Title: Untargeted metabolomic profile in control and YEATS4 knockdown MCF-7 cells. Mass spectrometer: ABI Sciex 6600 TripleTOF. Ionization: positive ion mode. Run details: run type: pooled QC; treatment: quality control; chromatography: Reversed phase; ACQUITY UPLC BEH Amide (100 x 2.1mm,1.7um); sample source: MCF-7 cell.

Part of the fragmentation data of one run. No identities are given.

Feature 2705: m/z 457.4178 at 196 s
57.9398 25
68.0150 25
81.0642 25
99.9404 25
110.9595 25
140.0249 25
185.7879 25
214.8614 25
242.2311 25
256.9792 25
398.3396 100
410.3639 50
427.4081 50
457.4222 100

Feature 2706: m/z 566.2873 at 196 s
52.9526 50
84.8800 50
87.9579 50
120.0858 100
146.0655 50
202.9613 50
210.1699 50
233.7500 50
237.1723 50
246.7888 50
262.1323 50
281.2968 50
457.4372 100
489.8564 100

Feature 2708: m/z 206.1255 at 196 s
44.0486 16
59.0620 16
60.9947 16
64.9262 16
69.9738 16
79.9809 16
83.0002 100
88.9346 16
101.0111 31
111.0054 47
124.0263 47
134.1004 31
150.0688 31
206.1269 47

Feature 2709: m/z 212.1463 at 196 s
40.0189 33
45.0353 100
57.0469 67
74.9315 67
82.9989 33
89.0619 33
98.0778 100
98.9776 33
104.8808 33
107.1236 33
111.0114 33
119.0608 33
124.0967 67
212.1426 67

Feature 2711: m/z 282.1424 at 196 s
46.0654 19
51.9895 10
64.9658 10
84.0714 19
86.0832 10
92.9781 10
98.9776 100
99.9812 19
103.0581 10
120.0227 10
136.0654 75
137.0722 19
154.9368 19
241.0078 19

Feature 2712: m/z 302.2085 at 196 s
43.0563 8
44.0496 16
52.0078 8
71.0856 16
81.0717 16
85.0678 16
86.0975 16
98.9804 16
102.9725 16
136.0621 16
145.0567 31
202.1153 100
260.9641 16
302.2113 24

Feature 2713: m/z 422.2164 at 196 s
59.0664 50
122.1615 50
135.0771 50
172.0876 50
179.1119 100
216.9078 50
222.0608 50
223.1448 50
270.1104 50
318.9851 50
319.9774 50
325.8743 50
334.0637 50
338.7783 50

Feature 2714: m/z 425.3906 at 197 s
45.0193 33
65.9699 33
72.0808 33
81.8963 33
84.0804 67
93.9101 33
107.0523 33
143.1234 33
148.0185 33
180.9863 67
281.1459 67
328.1437 67
408.3678 67
425.3942 100

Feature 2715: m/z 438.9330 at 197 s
93.0459 33
142.0779 33
204.7612 33
205.8183 33
214.9562 33
219.0470 33
233.1680 33
252.2743 33
255.9236 33
258.7191 33
260.2925 33
261.7184 33
312.9224 100
421.1612 67

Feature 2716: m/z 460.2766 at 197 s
59.0620 100
86.1002 17
124.1327 9
125.9652 9
131.0679 9
131.9318 9
135.0803 9
138.1355 9
146.0129 9
147.8493 9
154.0354 9
157.9072 9
171.1376 9
393.6776 17

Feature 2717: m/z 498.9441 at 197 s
124.0936 25
140.8643 25
179.9027 25
197.7733 25
208.1050 25
227.1366 25
235.1832 25
243.1813 25
248.8729 25
256.9837 25
258.9768 25
263.1778 25
384.3586 50
454.9488 100

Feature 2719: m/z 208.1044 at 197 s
84.9979 55
91.0504 18
97.0769 18
104.9989 18
109.0596 18
113.0059 18
119.0547 18
122.8631 18
126.0220 18
128.0336 18
136.0523 18
178.1259 37
192.1495 55
193.1560 100

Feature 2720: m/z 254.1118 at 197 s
45.0344 3
91.0571 12
119.0501 14
123.0469 9
136.0802 100
147.0490 6
165.0593 5

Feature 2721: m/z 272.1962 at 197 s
41.9550 9
55.0552 9
57.0702 9
67.0564 9
75.0276 36
83.0886 18
85.0303 100
91.0585 9
109.8535 9
111.0825 27
122.8771 9
123.0407 9
125.0835 9
136.0786 45

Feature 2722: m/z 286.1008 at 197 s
50.9812 50
85.0290 50
112.0622 50
129.0502 50
132.9329 50
136.0638 100
137.0640 50
150.9982 50
154.1332 50
155.1486 50
156.9692 50
166.0557 100
192.9334 50
193.1209 50

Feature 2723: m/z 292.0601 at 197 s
71.0619 100
129.1396 100
158.1051 100
169.9300 100
172.9053 100
174.0233 100
181.8230 100
183.9841 100
190.9824 100
192.9198 100
217.0900 100
223.9938 100
227.9422 100
249.8094 100

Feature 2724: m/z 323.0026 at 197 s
43.0259 5
54.9854 10
56.0524 5
58.0651 5
73.0769 10
74.1089 5
88.0173 5
98.9776 39
113.9881 5
114.9580 5
115.1569 5
220.2801 10
240.9969 100
259.0086 20

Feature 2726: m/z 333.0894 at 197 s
43.0554 25
59.0610 100
60.0425 25
81.0452 25
85.0277 25
85.9868 25
86.0989 50
96.0536 25
97.0202 25
123.8527 25
124.0639 25
136.0687 50
174.0270 100
192.0385 50

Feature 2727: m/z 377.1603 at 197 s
41.0388 3
57.0373 7
59.0610 7
69.0353 10
81.0376 7
99.0461 10
172.0968 7
198.0719 10
199.0779 7
243.0937 100
256.9747 13
315.1290 7
359.1514 10
377.1630 71

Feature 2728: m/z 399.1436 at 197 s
82.9464 26
109.0478 13
180.9902 26
214.9604 26
226.9842 26
243.1003 65
256.9702 100
279.0926 26
307.8715 26
321.2281 26
322.2213 26
340.9210 26
377.1684 26
399.1452 95

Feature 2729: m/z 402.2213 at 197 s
70.0679 12
86.0976 100
104.0564 12
116.0742 51
121.0936 6
123.1187 6
123.9199 6
130.0691 6
140.0067 6
146.0622 12
174.0604 6
244.7333 12
384.0199 12
399.1452 18

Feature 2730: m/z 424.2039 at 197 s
78.0248 13
81.0363 13
86.0976 25
111.9418 13
116.0712 13
127.8985 13
138.9726 13
155.9303 13
165.8928 13
281.1342 25
327.1517 38
364.8414 25
389.0902 25
424.2038 100

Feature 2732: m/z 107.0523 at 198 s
44.0328 15
48.9409 15
50.0164 17
51.0273 17
51.9156 15
53.0375 17
55.0187 17
56.0703 15
57.0437 15
60.9804 15
77.0410 100
79.0585 17
95.0357 17
107.0538 51

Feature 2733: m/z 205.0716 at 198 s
44.0505 11
46.0692 11
59.0005 11
68.0498 11
77.0422 11
85.0122 92
102.0434 17
104.0521 11
116.0197 17
131.0632 17
132.0529 23
133.0755 11
150.9516 11
159.0608 100

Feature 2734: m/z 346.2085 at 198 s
62.0208 18
72.0796 35
85.0122 35
98.9874 100
102.0576 35
104.0578 18
113.1076 18
122.0947 18
128.8411 18
139.0488 18
159.0608 18
161.1092 35
173.8843 18
244.0368 35

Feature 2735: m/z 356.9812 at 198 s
42.0297 100
73.0445 100
75.0215 100
87.9355 100
158.0945 100
173.1160 100
174.9812 100
198.0521 100
214.9625 100
216.9803 100
244.7465 100
254.9467 100
255.9395 100
256.9770 100

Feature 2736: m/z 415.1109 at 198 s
55.9946 9
57.0862 9
61.0342 9
69.1007 9
98.9790 9
122.0699 26
136.0196 9
211.1531 17
256.9725 100
283.1360 26
296.9597 17
325.0656 43
351.1478 17
373.9411 17

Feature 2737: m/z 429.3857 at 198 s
45.0193 50
79.8804 50
84.0779 50
112.9537 50
115.0469 50
129.8913 50
152.9299 50
157.9850 50
159.9376 50
218.1453 50
241.1911 50
248.1374 50
256.9725 100
371.0795 100

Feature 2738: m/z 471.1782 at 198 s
40.9623 50
43.9787 50
46.0559 50
52.0291 50
107.0814 50
124.8839 50
136.0638 50
142.0662 50
145.9162 50
151.0950 50
166.9969 50
179.8010 50
180.1951 50
443.1884 100

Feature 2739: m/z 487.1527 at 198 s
48.0104 50
79.0623 50
130.1637 50
154.0495 50
158.8517 50
178.8431 50
195.9238 50
208.2146 50
212.8454 50
228.0483 50
230.1180 50
238.9222 50
251.9352 50
487.1542 100
